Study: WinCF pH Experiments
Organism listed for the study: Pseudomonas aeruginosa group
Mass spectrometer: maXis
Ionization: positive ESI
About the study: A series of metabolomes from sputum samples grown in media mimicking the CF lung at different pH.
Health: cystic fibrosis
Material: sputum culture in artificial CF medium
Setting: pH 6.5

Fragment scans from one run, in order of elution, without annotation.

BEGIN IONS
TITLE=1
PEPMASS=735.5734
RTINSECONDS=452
124.996 8
129.141 6
133.099 6
144.076 7
184.074 65
185.075 9
186.080 6
204.122 6
379.219 6
379.284 100
379.394 6
380.290 45
381.293 7
405.201 7
END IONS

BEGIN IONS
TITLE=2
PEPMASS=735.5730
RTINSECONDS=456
163.112 2
177.106 2
184.073 25
185.078 5
204.082 4
222.144 3
353.263 3
377.266 2
379.283 100
379.364 3
380.285 22
381.292 6
382.309 2
403.288 3
END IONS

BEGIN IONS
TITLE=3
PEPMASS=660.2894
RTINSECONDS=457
184.073 29
221.232 32
264.270 47
280.265 63
301.140 57
304.268 41
325.217 31
349.140 30
379.284 41
380.287 39
520.507 74
521.508 30
553.283 33
660.294 100
END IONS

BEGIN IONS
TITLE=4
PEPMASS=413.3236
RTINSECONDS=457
107.089 11
130.096 9
132.099 9
138.066 11
140.124 9
159.076 11
169.097 9
182.123 9
278.214 9
281.173 9
299.295 8
301.144 11
331.218 14
413.323 100
END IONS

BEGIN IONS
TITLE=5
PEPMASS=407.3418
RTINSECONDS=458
95.085 12
108.091 6
119.087 6
133.086 14
133.106 7
144.060 6
177.111 8
180.092 6
184.077 7
195.124 9
237.137 7
270.321 7
324.918 8
407.342 100
END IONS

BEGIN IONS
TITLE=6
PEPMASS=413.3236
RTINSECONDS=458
134.064 7
136.076 7
137.142 6
162.147 6
165.122 6
215.123 8
254.268 5
265.214 6
283.170 6
298.275 7
327.092 6
337.207 6
360.950 6
413.324 100
END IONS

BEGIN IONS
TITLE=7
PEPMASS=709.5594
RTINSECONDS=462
179.125 2
184.073 24
185.074 5
187.084 2
351.250 10
352.253 3
353.267 69
354.270 19
378.332 9
379.282 100
380.286 22
381.289 3
END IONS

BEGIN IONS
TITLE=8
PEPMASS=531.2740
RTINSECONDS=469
119.085 100
124.126 11
130.085 10
133.066 11
184.073 17
185.069 11
218.054 10
241.145 14
258.274 11
337.202 12
344.133 11
355.221 10
385.231 10
387.141 10
END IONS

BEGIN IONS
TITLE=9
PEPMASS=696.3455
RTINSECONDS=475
166.124 20
184.075 14
350.270 11
361.201 11
525.175 28
552.535 24
553.258 23
581.240 60
582.251 30
632.391 15
637.307 100
637.372 15
638.307 30
659.285 44
END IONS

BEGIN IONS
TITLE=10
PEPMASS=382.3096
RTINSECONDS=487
109.104 5
111.121 7
130.087 5
149.135 8
159.026 6
159.121 6
161.132 5
174.083 5
188.143 8
203.182 5
258.070 5
259.166 5
270.285 5
382.310 100
END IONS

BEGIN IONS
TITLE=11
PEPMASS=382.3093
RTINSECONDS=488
103.055 5
123.118 5
131.091 5
137.131 5
160.080 6
172.073 6
186.085 5
213.116 5
215.178 5
264.275 5
270.187 8
302.937 5
340.214 5
382.310 100
END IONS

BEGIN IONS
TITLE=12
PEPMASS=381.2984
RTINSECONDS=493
107.085 100
163.178 56
165.157 55
172.072 87
177.133 63
188.135 76
193.121 57
195.949 60
222.094 63
228.142 57
247.246 55
288.294 57
292.219 65
379.413 63
END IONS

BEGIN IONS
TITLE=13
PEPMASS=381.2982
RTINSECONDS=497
109.098 49
123.119 32
159.066 68
160.068 30
172.077 100
186.090 37
312.228 33
323.229 34
336.189 30
336.342 37
339.216 43
356.109 31
379.157 32
381.301 34
END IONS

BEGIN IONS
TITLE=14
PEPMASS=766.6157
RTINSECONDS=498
164.103 17
184.074 32
220.167 15
221.175 100
222.180 32
236.162 44
250.178 79
266.172 30
381.298 57
405.298 15
407.312 41
408.312 28
409.313 25
625.513 20
END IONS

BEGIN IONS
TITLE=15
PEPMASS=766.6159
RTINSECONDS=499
184.072 25
206.152 15
220.168 26
221.176 100
236.162 35
250.179 99
251.181 23
266.173 41
381.297 41
405.242 16
407.312 42
408.310 35
623.503 16
627.531 15
END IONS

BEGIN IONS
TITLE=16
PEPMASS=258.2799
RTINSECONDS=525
65.073 10
107.054 9
133.051 9
146.058 24
147.071 16
147.120 10
159.071 12
162.058 9
174.049 9
175.063 100
176.068 17
188.068 32
189.086 13
216.127 10
END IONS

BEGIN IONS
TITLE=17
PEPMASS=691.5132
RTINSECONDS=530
171.129 10
183.127 10
184.075 100
205.094 9
250.224 10
330.278 10
348.331 11
349.196 12
353.247 9
354.228 11
367.321 21
368.318 10
551.503 10
691.510 70
END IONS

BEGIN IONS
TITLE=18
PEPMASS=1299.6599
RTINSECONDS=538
140.068 7
334.253 7
433.238 7
621.300 9
674.508 9
676.499 9
679.365 100
679.467 7
680.363 33
681.385 12
681.449 6
740.534 9
757.539 6
798.459 7
END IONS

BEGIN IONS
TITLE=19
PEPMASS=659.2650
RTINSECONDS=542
121.101 16
159.088 16
215.151 18
223.051 20
264.268 17
271.206 20
279.037 18
335.177 30
509.187 76
565.252 100
621.310 28
643.289 22
644.297 15
659.265 18
END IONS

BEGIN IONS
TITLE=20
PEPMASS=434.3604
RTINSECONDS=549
112.083 42
123.083 47
154.076 57
187.057 46
195.065 57
242.284 50
244.183 41
267.199 47
343.009 41
353.092 64
385.118 49
392.310 89
393.316 57
434.366 100
END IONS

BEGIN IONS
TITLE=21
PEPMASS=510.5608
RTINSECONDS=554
124.943 6
149.138 7
184.076 6
224.134 6
254.282 9
257.210 9
258.279 10
258.303 7
269.302 6
282.319 9
286.319 7
492.545 11
508.547 18
510.560 100
END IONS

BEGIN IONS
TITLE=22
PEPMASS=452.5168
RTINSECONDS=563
109.105 3
120.960 4
133.104 4
149.094 4
189.167 4
199.055 10
200.064 5
201.069 4
228.270 6
247.133 4
310.260 4
326.284 4
405.317 4
452.518 100
END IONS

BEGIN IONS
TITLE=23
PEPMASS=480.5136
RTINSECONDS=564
110.109 14
120.969 12
123.118 15
126.076 11
138.127 13
155.144 13
177.173 12
254.287 18
256.263 38
258.293 12
368.354 20
462.512 11
464.508 13
480.517 100
END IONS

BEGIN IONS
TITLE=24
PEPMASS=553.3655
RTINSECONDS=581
270.288 27
283.334 23
311.308 37
416.373 28
458.412 14
467.557 14
492.568 26
493.573 19
497.298 100
498.301 45
534.576 28
535.589 14
550.651 59
551.657 41
END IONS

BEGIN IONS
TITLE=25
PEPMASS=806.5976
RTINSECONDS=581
184.082 100
377.322 7
466.556 56
466.664 6
467.554 29
468.561 7
482.548 12
483.558 10
493.155 7
510.581 23
511.585 7
738.579 21
747.532 6
806.598 8
END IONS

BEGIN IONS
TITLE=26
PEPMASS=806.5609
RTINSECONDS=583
137.133 5
184.074 100
185.077 8
196.860 6
466.536 61
467.537 31
482.529 16
482.579 5
510.564 13
648.418 6
738.553 22
739.558 7
740.556 5
806.570 10
END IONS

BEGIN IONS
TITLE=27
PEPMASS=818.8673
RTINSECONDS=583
132.099 5
167.120 5
184.077 8
206.897 5
403.367 4
419.232 5
466.535 100
467.538 21
468.543 7
482.530 10
482.567 4
483.529 6
510.559 8
523.497 4
END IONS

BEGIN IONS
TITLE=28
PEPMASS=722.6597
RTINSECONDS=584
126.087 13
184.073 79
211.109 11
338.291 13
409.292 12
466.535 100
467.539 35
482.532 25
483.532 29
510.557 17
521.416 13
719.631 14
720.527 12
722.656 11
END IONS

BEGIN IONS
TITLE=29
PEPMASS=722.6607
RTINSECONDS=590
165.063 15
169.112 15
184.074 100
241.158 16
243.178 18
245.057 16
246.151 17
415.311 19
466.531 48
467.529 17
482.523 24
510.554 17
627.517 17
722.658 70
END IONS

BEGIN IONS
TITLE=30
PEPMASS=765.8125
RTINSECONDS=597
164.008 11
260.160 10
269.224 13
286.179 28
288.196 10
289.193 15
341.307 9
466.536 11
480.512 100
481.518 25
482.527 28
600.560 10
627.532 35
628.533 8
END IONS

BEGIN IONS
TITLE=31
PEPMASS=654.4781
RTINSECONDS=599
166.096 30
173.081 26
177.014 22
188.105 27
189.046 26
264.270 100
265.270 52
282.276 38
317.208 57
337.272 29
370.367 28
373.243 25
383.236 25
654.479 37
END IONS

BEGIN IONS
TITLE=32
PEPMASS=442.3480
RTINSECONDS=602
120.083 10
135.005 10
136.069 14
161.126 12
163.001 11
178.987 9
179.070 12
289.216 13
319.221 10
329.232 11
379.386 11
398.222 11
426.374 11
442.349 100
END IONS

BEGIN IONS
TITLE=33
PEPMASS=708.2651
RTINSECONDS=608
184.073 73
184.108 15
230.143 16
231.091 28
367.902 15
407.433 15
480.545 34
481.555 28
482.529 17
667.242 100
668.246 26
669.231 38
670.226 24
706.625 23
END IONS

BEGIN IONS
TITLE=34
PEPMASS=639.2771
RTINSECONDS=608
147.117 19
159.080 22
193.041 22
199.152 13
215.143 25
223.052 46
271.206 33
272.212 14
279.115 100
280.117 26
283.265 15
311.298 13
335.177 41
338.993 19
END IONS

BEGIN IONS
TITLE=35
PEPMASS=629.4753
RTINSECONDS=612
109.106 11
245.237 10
250.259 10
314.276 16
317.203 26
324.660 10
335.255 15
390.261 13
494.567 17
588.281 13
627.542 10
627.582 13
627.641 11
629.475 100
END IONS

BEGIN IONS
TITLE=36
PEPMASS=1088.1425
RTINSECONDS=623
136.127 5
172.095 5
216.917 5
233.132 6
233.178 4
316.043 4
383.672 4
428.901 5
482.529 7
493.112 4
494.567 100
494.673 11
495.568 48
496.576 16
END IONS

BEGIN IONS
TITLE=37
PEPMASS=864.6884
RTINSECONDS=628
124.086 14
208.134 16
219.074 14
226.955 13
265.162 13
482.532 40
494.567 100
495.576 48
496.569 24
510.552 22
511.553 14
739.572 14
862.672 25
864.689 45
END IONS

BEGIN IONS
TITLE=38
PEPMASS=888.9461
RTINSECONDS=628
117.093 5
133.088 5
162.040 5
237.107 4
294.937 7
391.369 5
494.567 100
494.660 5
495.571 45
495.652 5
496.574 15
510.565 13
510.670 5
616.551 4
END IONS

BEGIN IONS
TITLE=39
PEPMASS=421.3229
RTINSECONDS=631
107.050 12
144.101 12
167.110 15
177.017 11
199.048 13
203.067 12
216.990 17
295.135 12
350.301 12
375.297 12
403.302 17
406.435 16
419.258 11
421.321 100
END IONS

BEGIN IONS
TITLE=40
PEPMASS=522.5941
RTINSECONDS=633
159.070 7
260.165 100
261.103 4
261.169 10
264.267 4
268.264 5
268.301 6
322.346 8
382.398 5
479.422 10
480.422 5
507.497 4
520.522 5
522.596 30
END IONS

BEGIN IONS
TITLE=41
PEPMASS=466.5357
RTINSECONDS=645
121.102 11
123.118 12
125.105 11
162.998 11
184.888 11
233.150 14
265.137 15
282.291 13
287.166 22
359.241 11
359.366 11
420.321 19
464.388 13
466.539 100
END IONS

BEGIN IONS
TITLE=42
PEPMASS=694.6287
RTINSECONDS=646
133.088 13
146.937 13
208.148 12
276.140 12
286.317 12
325.317 13
410.444 12
413.337 14
419.425 12
446.105 12
494.565 39
495.571 24
510.562 17
694.626 100
END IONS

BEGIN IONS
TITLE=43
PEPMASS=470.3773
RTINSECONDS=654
132.984 9
160.979 7
171.114 8
188.088 10
228.238 8
287.160 8
300.203 10
347.186 9
371.299 8
387.290 7
389.381 8
453.300 8
467.545 11
470.377 100
END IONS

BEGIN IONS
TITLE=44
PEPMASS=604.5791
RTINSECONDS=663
120.969 16
199.087 13
238.142 14
239.149 21
297.201 15
322.218 14
352.312 16
413.284 13
560.499 50
560.562 24
561.498 36
602.515 15
602.560 31
604.584 100
END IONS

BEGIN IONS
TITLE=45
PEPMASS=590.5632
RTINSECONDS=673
124.089 20
137.054 12
165.119 15
262.247 23
282.271 21
287.131 13
309.319 13
323.107 14
503.410 13
508.583 13
587.584 16
588.546 17
588.859 15
590.567 100
END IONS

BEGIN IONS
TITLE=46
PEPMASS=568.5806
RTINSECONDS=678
158.963 20
172.107 14
226.964 11
262.077 14
264.268 48
270.287 17
282.281 23
286.314 12
292.265 14
296.336 19
298.314 12
508.541 23
551.249 18
568.582 100
END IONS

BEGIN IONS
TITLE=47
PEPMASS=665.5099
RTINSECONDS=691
134.075 15
181.155 16
191.145 14
217.010 16
254.819 14
255.140 18
264.268 100
265.269 25
409.276 19
455.494 18
510.552 17
604.507 17
616.592 19
665.506 50
END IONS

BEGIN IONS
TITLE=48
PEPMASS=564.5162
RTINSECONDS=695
99.084 20
107.091 21
247.061 14
249.143 15
252.265 38
280.263 14
282.276 39
283.289 14
299.301 13
336.068 14
548.578 20
549.484 15
562.515 24
564.512 100
END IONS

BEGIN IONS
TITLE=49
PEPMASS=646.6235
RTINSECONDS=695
124.085 19
125.099 15
135.115 16
171.136 16
225.155 15
252.262 28
264.267 100
282.288 22
284.267 15
522.605 23
578.512 15
602.625 21
643.616 18
646.631 45
END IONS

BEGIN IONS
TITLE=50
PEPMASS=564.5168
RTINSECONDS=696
106.132 7
118.974 7
265.265 7
282.279 17
300.193 7
334.987 7
336.068 7
371.168 7
420.935 7
522.553 13
523.633 9
561.393 9
562.521 14
564.517 100
END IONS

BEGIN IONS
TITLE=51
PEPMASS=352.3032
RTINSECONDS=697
105.071 15
108.078 13
158.189 11
172.077 14
190.097 15
201.009 13
219.097 12
225.089 12
245.115 16
275.100 14
284.288 13
330.234 10
343.127 11
352.300 100
END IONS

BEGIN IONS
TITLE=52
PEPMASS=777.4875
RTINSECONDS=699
149.047 11
220.134 11
241.234 11
260.162 26
307.172 13
454.488 13
455.509 14
494.565 12
522.597 79
523.592 27
597.480 11
641.508 100
642.513 35
643.504 15
END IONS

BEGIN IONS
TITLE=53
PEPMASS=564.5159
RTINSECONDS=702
133.085 13
149.019 14
232.913 14
264.268 27
270.314 13
281.290 17
282.282 25
282.311 13
283.287 18
333.196 13
522.573 17
524.557 16
562.368 13
564.518 100
END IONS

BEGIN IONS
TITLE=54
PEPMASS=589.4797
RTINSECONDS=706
188.107 10
260.175 10
261.103 11
267.273 12
278.211 10
299.250 10
313.277 12
320.305 14
333.243 13
336.262 9
550.986 10
568.579 10
587.419 17
589.481 100
END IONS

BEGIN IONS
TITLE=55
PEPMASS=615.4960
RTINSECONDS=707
123.118 15
205.099 8
313.274 33
314.279 12
337.334 9
339.289 16
340.288 9
341.309 15
413.109 9
569.566 8
580.533 10
613.323 8
613.567 12
615.497 100
END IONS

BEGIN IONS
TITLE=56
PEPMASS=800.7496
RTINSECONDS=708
110.076 11
177.046 9
177.114 10
183.138 11
208.122 10
222.058 9
276.156 9
277.158 10
454.431 9
522.596 100
523.600 32
524.593 22
526.557 9
600.550 9
END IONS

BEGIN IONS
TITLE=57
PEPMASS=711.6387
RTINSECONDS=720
112.032 8
257.164 8
258.159 13
260.165 100
261.170 52
452.483 14
453.484 13
522.506 9
641.516 28
642.522 11
645.537 13
647.565 11
708.642 11
709.655 10
END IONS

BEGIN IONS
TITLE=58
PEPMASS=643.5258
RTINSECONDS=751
113.133 13
132.078 17
151.149 18
170.101 13
278.157 15
293.191 19
359.248 13
361.270 13
391.305 13
575.424 17
640.297 16
640.672 16
641.574 33
643.526 100
END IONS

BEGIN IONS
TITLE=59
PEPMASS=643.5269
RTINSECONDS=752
98.983 11
131.066 10
203.174 15
237.109 12
287.241 10
301.209 10
309.294 10
367.321 11
403.334 13
435.438 10
548.529 11
601.510 15
640.594 11
643.531 100
END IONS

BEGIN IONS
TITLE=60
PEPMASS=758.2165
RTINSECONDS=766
125.082 12
184.073 100
223.134 12
239.092 27
252.164 14
280.769 13
281.054 16
299.060 28
300.063 18
300.098 12
355.070 24
504.119 18
508.550 20
755.664 17
END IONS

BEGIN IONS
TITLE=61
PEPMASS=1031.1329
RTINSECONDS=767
175.070 3
181.203 3
242.932 3
294.936 4
368.873 3
369.267 4
370.995 3
392.044 4
412.992 3
508.495 3
522.594 100
523.602 31
524.581 17
525.578 8
END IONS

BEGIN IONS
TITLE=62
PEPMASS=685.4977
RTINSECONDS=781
151.144 15
158.963 16
164.015 18
173.079 16
174.881 18
175.083 17
176.110 15
197.077 15
301.058 16
316.205 17
509.547 15
617.511 100
618.514 28
619.528 20
END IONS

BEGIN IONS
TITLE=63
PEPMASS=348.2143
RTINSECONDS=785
109.106 6
148.087 17
148.115 7
166.096 6
189.126 5
190.108 6
206.143 8
225.111 5
230.140 100
231.144 18
232.147 6
248.151 8
250.051 7
266.082 6
END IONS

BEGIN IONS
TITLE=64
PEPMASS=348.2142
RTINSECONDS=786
99.043 5
148.088 53
149.075 6
166.096 7
178.118 7
189.126 6
191.091 5
206.136 6
207.120 5
230.141 100
231.143 25
241.130 5
248.149 10
249.138 6
END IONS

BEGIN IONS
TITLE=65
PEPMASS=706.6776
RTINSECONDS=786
138.908 10
164.007 10
184.073 100
191.187 12
201.128 13
216.926 16
247.092 10
390.810 11
508.542 10
569.456 12
592.544 10
650.397 10
667.233 10
704.366 10
END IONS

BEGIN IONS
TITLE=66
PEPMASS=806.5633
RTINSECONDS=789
106.955 5
125.000 5
151.076 5
183.097 4
184.074 100
185.077 12
190.100 6
216.923 5
623.500 10
624.503 5
748.497 7
763.502 4
804.543 6
806.564 5
END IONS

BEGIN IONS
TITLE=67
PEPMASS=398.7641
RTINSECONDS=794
123.951 15
163.018 19
184.071 33
215.974 15
241.247 14
243.140 14
264.273 17
319.196 41
331.214 15
337.203 100
355.211 28
362.261 15
370.238 14
380.792 15
END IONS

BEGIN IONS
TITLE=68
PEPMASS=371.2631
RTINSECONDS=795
124.087 31
188.105 10
193.005 10
210.754 10
240.063 10
253.153 12
268.187 10
268.263 100
269.263 19
276.054 10
283.156 11
313.180 16
362.256 18
362.760 10
END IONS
